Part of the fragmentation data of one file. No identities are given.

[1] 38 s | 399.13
strong (>30%): 237.07
weak (<5%): 62.63 69.36 69.37 139.07 205.05 220.13 221.05 225.38 237.05 265.38 342.50 395.89

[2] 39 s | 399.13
strong (>30%): 237.07

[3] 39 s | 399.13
strong (>30%): 237.07
weak (<5%): 205.05

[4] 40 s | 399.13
strong (>30%): 237.07
weak (<5%): 54.34 85.14 87.87 132.81 172.87 209.99 220.12 227.19 237.03 240.11 249.61 296.33

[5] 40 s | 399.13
strong (>30%): 237.07

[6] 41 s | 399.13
strong (>30%): 237.07
medium (5-30%): 51.73 84.99 91.38 115.40 164.97 181.80 220.13 283.85 306.22

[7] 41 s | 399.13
strong (>30%): 237.07

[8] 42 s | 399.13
strong (>30%): 237.07
weak (<5%): 220.13

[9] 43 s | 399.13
strong (>30%): 237.07
medium (5-30%): 216.10

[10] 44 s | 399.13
strong (>30%): 56.32 56.88 70.62 72.17 97.16 106.67 150.58 195.05 220.14 257.97

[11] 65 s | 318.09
strong (>30%): 53.39 84.96 99.45

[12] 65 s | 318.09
strong (>30%): 85.82 101.53 117.14 208.04

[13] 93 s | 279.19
strong (>30%): 55.84 80.25 80.77 104.12 138.01 142.03 149.02 220.12 279.19

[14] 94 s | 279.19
strong (>30%): 279.19
medium (5-30%): 53.76 149.02 217.38 217.66 217.68 252.10
weak (<5%): 53.96 73.85 98.32 114.61 220.41

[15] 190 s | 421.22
strong (>30%): 64.97 64.98 108.09 147.69 196.25 220.12 260.77

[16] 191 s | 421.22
strong (>30%): 51.32 51.59 70.50 83.07 88.07 157.90 165.87 220.12 412.89

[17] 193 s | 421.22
strong (>30%): 62.32 68.09 70.82 75.60 110.69 124.41 131.97 148.52 190.61 220.13

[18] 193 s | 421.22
strong (>30%): 421.22
medium (5-30%): 203.05 215.89 215.91 262.55
weak (<5%): 58.64 374.78

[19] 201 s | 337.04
strong (>30%): 56.31 61.15 105.35 121.17 139.68 219.05 220.12 243.76 323.34

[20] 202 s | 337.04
strong (>30%): 89.91 220.12 330.02

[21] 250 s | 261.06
strong (>30%): 59.72 67.00 75.58 84.65 118.72 192.96 220.11

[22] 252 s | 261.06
strong (>30%): 261.06 261.11
medium (5-30%): 55.78 60.98 63.05 80.00 82.97 84.24 88.95 127.68 192.65 218.02

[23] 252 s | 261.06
strong (>30%): 51.89 61.79 63.68 105.87 148.72

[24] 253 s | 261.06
strong (>30%): 218.02 261.06 261.11
medium (5-30%): 60.99 83.68 110.39 117.80 151.02 169.05 192.96 237.91 254.56

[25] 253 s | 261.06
strong (>30%): 62.83 95.88 172.30 203.56 220.12 226.91 256.45

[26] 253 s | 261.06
strong (>30%): 97.74 100.65 145.16

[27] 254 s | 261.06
strong (>30%): 64.38 218.02 261.06 261.11
medium (5-30%): 83.44 103.35 105.02 198.74 232.94

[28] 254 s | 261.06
strong (>30%): 54.35 57.71 61.45 79.71 116.74 192.96

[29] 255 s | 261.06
strong (>30%): 64.37 76.52 103.64 114.29 120.16 131.45 134.38 137.89 147.16

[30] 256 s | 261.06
strong (>30%): 62.58 66.71 84.15 94.30 96.18 97.20 98.11 160.58 175.04 223.60

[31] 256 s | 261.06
strong (>30%): 58.49 58.74 67.47 105.63 156.33 166.07 178.67 192.96 218.01 218.03

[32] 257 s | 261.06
strong (>30%): 90.82 130.36 220.13

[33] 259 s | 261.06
strong (>30%): 54.14 54.50 54.51 67.19 83.16 133.39 191.98 192.96 220.12 220.21 224.95 241.41

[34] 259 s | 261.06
strong (>30%): 63.96 103.59 163.17 178.49 192.96 218.02
medium (5-30%): 50.85

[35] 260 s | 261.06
strong (>30%): 53.65 79.27 99.15 109.80 164.15 165.95 184.45 192.96 218.01

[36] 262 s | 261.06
strong (>30%): 54.94 72.06 73.72 125.45 192.96 249.06 250.91

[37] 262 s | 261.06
strong (>30%): 76.43 136.96 141.57 144.24 213.10 214.92 218.03

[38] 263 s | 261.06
strong (>30%): 53.97 66.12 66.34 66.56 82.58 111.05 190.72

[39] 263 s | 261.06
strong (>30%): 60.91 63.63 185.69 187.22 191.02 192.96 206.22 213.20 218.02 223.05 237.91

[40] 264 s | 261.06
strong (>30%): 52.95 57.49 58.58 69.15 71.19 220.13 252.34
